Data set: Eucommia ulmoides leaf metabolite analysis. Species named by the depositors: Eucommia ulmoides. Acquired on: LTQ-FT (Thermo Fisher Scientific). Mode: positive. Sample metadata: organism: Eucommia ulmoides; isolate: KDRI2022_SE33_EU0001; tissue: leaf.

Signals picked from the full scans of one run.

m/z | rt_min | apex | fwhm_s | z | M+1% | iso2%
699.345 | 42.11 | 3.4e4 | 9 | - | - | -
879.509 | 42.11 | 3.4e4 | 23 | 1 | 43 | -
353.269 | 42.11 | 2.7e4 | 6 | - | - | -
677.344 | 42.11 | 2.1e4 | 9 | - | - | -
761.328 | 42.11 | 1.4e4 | 9 | - | - | -
866.564 | 42.14 | 1.7e4 | 21 | 1 | 59 | -
827.442 | 42.18 | 4.2e4 | 16 | 1 | 49 | -
822.486 | 42.18 | 3.3e4 | 13 | 1 | 46 | -
1188.597 | 42.18 | 1.5e4 | 16 | 1 | 55 | -
693.347 | 42.18 | 1.3e4 | 18 | 1 | 38 | -
765.404 | 42.29 | 1.4e4 | 23 | - | - | -
806.440 | 42.34 | 5.9e4 | 13 | 1 | 38 | -
890.530 | 42.34 | 2.4e4 | 24 | 1 | 50 | -
890.497 | 42.34 | 2.3e4 | 18 | 1 | 62 | -
806.412 | 42.38 | 4.3e4 | 13 | 1 | 57 | -
811.394 | 42.38 | 3.3e4 | 13 | 1 | 39 | -
811.366 | 42.38 | 2.8e4 | 11 | 1 | 40 | -
617.318 | 42.38 | 2.0e4 | 11 | - | - | -
651.336 | 42.38 | 2.0e4 | 22 | 1 | 40 | -
1170.585 | 42.38 | 1.8e4 | 20 | 1 | 59 | -
593.276 | 42.38 | 1.8e4 | 28 | - | - | -
895.452 | 42.38 | 1.5e4 | 24 | 1 | 54 | -
646.379 | 42.38 | 1.5e4 | 18 | 1 | 38 | -
895.484 | 42.38 | 1.5e4 | 28 | 1 | 63 | -
403.216 | 42.38 | 1.3e4 | 11 | - | - | -
599.307 | 42.38 | 1.3e4 | 11 | - | - | -
759.381 | 42.38 | 1.2e4 | 11 | - | - | -
948.518 | 42.43 | 7.2e4 | 15 | 1 | 45 | 12
953.473 | 42.43 | 4.3e4 | 29 | 1 | 52 | -
409.162 | 42.43 | 3.7e4 | 11 | 1 | 27 | -
404.207 | 42.43 | 3.3e4 | 11 | - | - | -
387.180 | 42.43 | 2.3e4 | 8 | - | - | -
948.496 | 42.43 | 1.5e4 | 15 | - | - | -
948.458 | 42.43 | 1.3e4 | 15 | 1 | 57 | -
776.444 | 42.43 | 1.2e4 | 13 | 1 | 44 | -
599.410 | 42.47 | 6.2e4 | 14 | 1 | 52 | -
838.481 | 42.52 | 1.2e4 | 24 | - | - | -
705.313 | 42.55 | 2.2e4 | 13 | 1 | 44 | -
936.519 | 42.55 | 1.8e4 | 16 | 1 | 47 | 15
705.334 | 42.55 | 1.8e4 | 13 | 1 | 32 | -
941.474 | 42.55 | 1.6e4 | 16 | - | - | -
311.995 | 42.55 | 1.5e4 | 36 | - | - | -
700.358 | 42.55 | 1.5e4 | 13 | 1 | 37 | -
694.402 | 42.55 | 1.3e4 | 10 | - | - | -
540.947 | 42.58 | 1.6e4 | 69 | - | - | -
791.420 | 42.61 | 1.3e4 | 13 | - | - | -
380.032 | 42.64 | 3.8e4 | 13 | - | - | -
1101.697 | 42.64 | 2.2e4 | 439 | - | - | -
906.544 | 42.69 | 6.0e4 | 19 | 1 | 52 | 16
308.001 | 42.69 | 4.7e4 | 38 | 1 | 14 | -
911.500 | 42.69 | 3.7e4 | 19 | 1 | 57 | 16
663.336 | 42.72 | 3.8e4 | 12 | 1 | 36 | -
658.381 | 42.72 | 2.5e4 | 10 | 1 | 34 | -
623.343 | 42.72 | 1.5e4 | 14 | 1 | 30 | -
895.469 | 42.72 | 1.4e4 | 12 | 1 | 54 | -
257.080 | 42.78 | 1.7e4 | 5 | - | - | -
380.032 | 42.81 | 3.2e4 | 16 | - | - | -
271.183 | 42.81 | 2.6e4 | 14 | 1 | 15 | -
377.042 | 42.81 | 2.2e4 | 11 | 1 | 10 | -
271.186 | 42.81 | 2.1e4 | 14 | 1 | 19 | -
266.233 | 42.81 | 1.9e4 | 14 | - | - | -
249.202 | 42.81 | 1.8e4 | 12 | - | - | -
737.412 | 42.81 | 1.4e4 | 24 | 1 | 49 | -
777.404 | 42.84 | 4.0e4 | 24 | 1 | 70 | 14
772.449 | 42.84 | 4.0e4 | 18 | 1 | 52 | 18
249.206 | 42.84 | 3.9e4 | 14 | 1 | 13 | -
807.416 | 42.84 | 1.9e4 | 12 | 1 | 38 | 15
257.081 | 42.84 | 1.8e4 | 7 | - | - | -
802.460 | 42.84 | 1.8e4 | 10 | 1 | 40 | -
906.508 | 42.90 | 1.4e4 | 11 | 1 | 45 | -
377.041 | 42.92 | 1.9e4 | 7 | - | - | -
235.177 | 42.95 | 4.5e4 | 40 | - | - | -
734.433 | 42.99 | 1.3e4 | 12 | - | - | -
311.995 | 43.02 | 1.5e4 | 10 | - | - | -
380.032 | 43.05 | 3.1e4 | 10 | 1 | 25 | -
809.431 | 43.05 | 1.2e4 | 14 | - | - | -
872.539 | 43.09 | 1.8e4 | 27 | 1 | 54 | -
332.668 | 43.12 | 1.3e4 | 12 | - | - | -
788.444 | 43.15 | 4.4e4 | 17 | 1 | 59 | -
793.399 | 43.15 | 3.7e4 | 21 | 1 | 57 | -
1039.547 | 43.18 | 2.5e4 | 30 | - | - | -
935.463 | 43.18 | 1.9e4 | 15 | 1 | 62 | 17
1035.595 | 43.18 | 1.8e4 | 26 | - | - | -
476.262 | 43.18 | 1.4e4 | 11 | - | - | -
498.259 | 43.18 | 1.3e4 | 11 | - | - | -
665.340 | 43.25 | 5.9e4 | 25 | - | - | -
661.388 | 43.25 | 1.7e4 | 25 | 1 | 18 | -
625.359 | 43.28 | 5.9e4 | 23 | 1 | 28 | 9
665.321 | 43.28 | 5.7e4 | 23 | 1 | 26 | 7
758.470 | 43.28 | 5.6e4 | 14 | 1 | 47 | 17
308.001 | 43.28 | 5.1e4 | 47 | - | - | -
309.998 | 43.28 | 4.7e4 | 50 | - | - | -
811.420 | 43.28 | 3.6e4 | 138 | - | - | -
930.507 | 43.28 | 3.4e4 | 15 | 1 | 48 | -
660.366 | 43.28 | 3.3e4 | 23 | 1 | 44 | 11
380.032 | 43.28 | 3.1e4 | 44 | - | - | -
678.407 | 43.28 | 3.0e4 | 25 | 1 | 29 | -
683.362 | 43.28 | 2.5e4 | 29 | - | - | -
463.306 | 43.28 | 2.5e4 | 23 | 1 | 26 | -
877.494 | 43.28 | 2.4e4 | 29 | 1 | 45 | -
